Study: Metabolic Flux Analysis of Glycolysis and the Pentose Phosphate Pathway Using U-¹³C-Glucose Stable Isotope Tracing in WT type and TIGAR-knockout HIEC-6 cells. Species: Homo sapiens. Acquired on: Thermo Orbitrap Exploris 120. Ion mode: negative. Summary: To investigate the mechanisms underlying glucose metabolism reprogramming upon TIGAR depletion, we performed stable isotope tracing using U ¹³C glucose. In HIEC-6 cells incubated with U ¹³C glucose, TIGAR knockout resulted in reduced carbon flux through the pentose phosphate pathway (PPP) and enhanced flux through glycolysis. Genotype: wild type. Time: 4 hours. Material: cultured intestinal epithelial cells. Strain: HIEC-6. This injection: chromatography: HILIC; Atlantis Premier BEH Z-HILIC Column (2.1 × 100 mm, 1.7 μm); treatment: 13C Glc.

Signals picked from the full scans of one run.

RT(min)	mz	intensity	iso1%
5.95	197.895	6.1e5	-
5.95	180.842	2.6e5	-
5.95	200.851	1.8e5	-
5.96	168.989	4.0e5	-
5.96	194.901	3.0e5	-
5.97	271.926	4.0e5	14
5.97	350.860	2.2e5	-
5.97	117.929	1.1e6	-
5.97	132.900	3.6e5	-
5.98	440.132	2.6e5	20
5.98	194.900	2.2e5	-
5.98	270.889	1.8e5	-
5.98	289.033	1.7e5	-
5.98	189.052	2.7e5	-
5.98	216.858	2.0e5	-
5.99	135.895	9.0e5	-
5.99	114.934	6.0e5	-
5.99	132.900	3.8e5	-
5.99	402.995	1.8e5	-
6.00	201.025	3.6e5	-
6.00	176.895	1.0e6	-
6.00	141.017	1.1e6	-
6.00	273.883	6.3e5	-
6.00	274.880	2.1e5	-
6.01	168.043	5.4e5	-
6.02	236.971	1.2e6	-
6.02	135.895	8.5e5	-
6.02	199.851	8.4e5	-
6.02	158.939	8.8e5	-
6.03	133.014	2.2e5	-
6.03	314.930	1.9e5	24
6.03	191.984	6.4e5	-
6.03	199.851	6.2e5	-
6.04	317.058	1.6e5	-
6.04	141.017	9.7e5	-
6.04	118.927	4.3e5	-
6.04	133.014	3.2e5	-
6.04	176.895	1.1e6	-
6.04	177.895	1.6e5	-
6.05	158.939	1.1e6	-
6.05	114.934	7.9e5	-
6.05	194.911	1.8e5	-
6.05	541.086	1.8e5	-
6.05	115.004	1.5e5	-
6.06	141.017	1.1e6	-
6.06	168.989	4.2e5	-
6.06	536.069	3.3e5	18
6.06	238.969	2.1e5	-
6.06	168.043	1.5e6	-
6.06	177.903	3.8e5	-
6.06	196.904	3.6e5	-
6.06	242.080	3.1e5	12
6.07	191.984	6.0e5	-
6.07	99.926	4.1e5	-
6.08	117.929	1.8e6	-
6.08	192.911	1.3e6	-
6.08	236.953	8.1e5	4
6.08	196.903	5.8e5	-
6.08	304.979	4.0e5	-
6.08	196.910	3.8e5	-
6.09	265.043	6.3e5	-
6.10	141.017	9.4e5	-
6.10	192.911	1.2e6	-
6.11	133.014	2.4e5	-
6.11	132.900	5.1e5	-
6.11	197.895	3.1e5	-
6.12	191.984	6.5e5	8
6.12	200.851	2.9e5	-
6.12	364.968	2.3e5	-
6.13	516.107	1.2e6	15
6.13	274.872	6.9e5	-
6.13	178.884	5.1e5	-
6.13	219.852	1.8e5	-
6.13	98.956	6.5e5	-
6.13	137.892	4.7e5	-
6.13	218.858	4.2e5	-
6.13	297.829	2.1e5	-
6.13	614.074	2.1e5	-
6.13	212.901	1.9e5	-
6.14	260.839	1.2e6	-
6.14	261.835	7.5e5	-
6.14	99.926	5.6e5	-
6.14	180.883	4.8e5	-
6.14	174.937	3.5e5	-
6.14	374.797	3.1e5	30
6.14	177.888	2.1e5	-
6.14	200.859	1.7e5	-
6.14	98.964	1.6e5	-
6.14	117.929	1.8e6	-
6.14	197.885	1.4e6	19
6.14	278.810	1.1e6	24
6.14	194.891	7.1e5	-
6.14	132.900	6.7e5	-
6.14	178.884	5.9e5	-
6.14	198.881	5.7e5	-
6.14	234.820	5.5e5	-
6.14	257.845	5.1e5	-
6.14	213.899	3.6e5	-
6.14	356.787	3.4e5	25
6.14	318.867	3.1e5	29
6.14	198.884	2.9e5	-
6.14	404.904	2.5e5	40
6.14	336.878	2.5e5	26
6.14	376.746	2.0e5	41
6.14	168.911	1.9e5	-
6.14	256.862	1.7e5	-
6.14	181.878	1.7e5	-
6.14	336.859	1.6e5	-
6.14	276.821	1.7e6	29
6.14	292.837	1.5e6	19
6.14	135.895	1.3e6	-
6.14	314.785	5.1e5	23
6.14	180.842	3.0e5	-
6.14	236.817	2.2e5	-
6.14	274.826	2.0e5	-
6.15	372.808	4.0e5	29
6.15	215.859	3.9e5	-
6.15	178.844	3.0e5	-
6.15	354.798	2.8e5	-
6.15	197.857	1.7e5	-
6.15	218.852	1.7e6	7
6.15	199.851	1.3e6	-
6.15	236.977	3.4e5	-
6.16	594.095	3.1e5	-
6.16	588.075	2.3e5	15
6.17	141.017	1.0e6	-
6.17	176.895	1.0e6	-
6.17	177.903	3.5e5	-
6.18	192.911	1.3e6	-
6.18	96.970	1.2e6	-
6.19	135.895	1.1e6	-
6.19	137.892	3.4e5	-
6.19	194.910	2.9e5	-
6.19	134.897	1.7e5	-
6.19	485.199	3.5e5	-
6.20	191.984	5.9e5	-
6.20	194.912	1.6e5	-
6.20	141.017	1.0e6	-
6.22	118.927	3.6e5	-
6.22	96.970	1.0e6	-
6.23	274.880	2.0e5	-
6.23	192.911	1.1e6	-
6.23	118.927	3.6e5	-
6.23	194.901	1.5e5	-
6.24	78.959	1.2e6	-
6.24	135.895	9.5e5	-
6.24	275.088	3.5e5	11
6.25	96.970	1.0e6	-
6.25	99.926	3.3e5	-
6.26	216.860	1.7e5	-
6.27	134.047	1.6e6	-
6.27	201.025	9.7e5	-
6.27	316.779	9.3e5	-
6.27	584.888	7.3e5	20
6.27	304.979	4.9e5	-
6.27	507.993	3.0e5	27
6.27	194.900	2.4e5	-
6.27	659.885	2.2e5	-
6.27	666.891	1.8e5	-
6.27	662.831	1.7e5	40
6.27	199.851	1.1e6	-
6.27	178.884	8.1e5	-
6.27	296.820	8.0e5	-
6.27	621.929	4.6e5	-
6.27	622.927	3.3e5	62
6.27	200.851	2.7e5	-
6.27	193.026	2.6e5	-
6.27	426.854	2.1e5	-
6.27	609.961	2.1e5	-
6.27	284.920	1.5e5	-
6.28	217.003	4.8e5	-
6.28	562.407	4.1e5	56
6.28	682.865	3.8e5	-
6.28	194.901	3.3e5	-
6.28	198.893	2.5e5	-
6.28	545.431	2.4e5	49
6.28	644.909	2.1e5	-
6.28	643.911	2.1e5	-
6.28	598.883	1.6e5	27
6.28	314.785	1.5e5	-
6.28	587.979	1.6e6	24
6.28	280.949	1.1e6	20
6.28	274.872	1.0e6	-
6.28	426.022	1.0e6	11
6.28	511.005	1.0e6	9
6.28	567.923	6.2e5	21
6.28	191.020	5.1e5	8
6.28	392.903	4.8e5	11
6.28	660.883	4.2e5	24
6.28	317.779	3.3e5	-
6.28	583.890	3.0e5	-
6.28	410.914	2.3e5	-
6.28	111.009	2.1e5	-
6.28	622.886	1.9e5	-
6.28	592.996	1.8e5	36
6.28	573.399	1.8e5	112
6.28	278.810	1.7e5	-
6.28	346.056	1.7e5	-
6.28	549.940	1.6e5	32
6.28	681.867	1.5e5	-
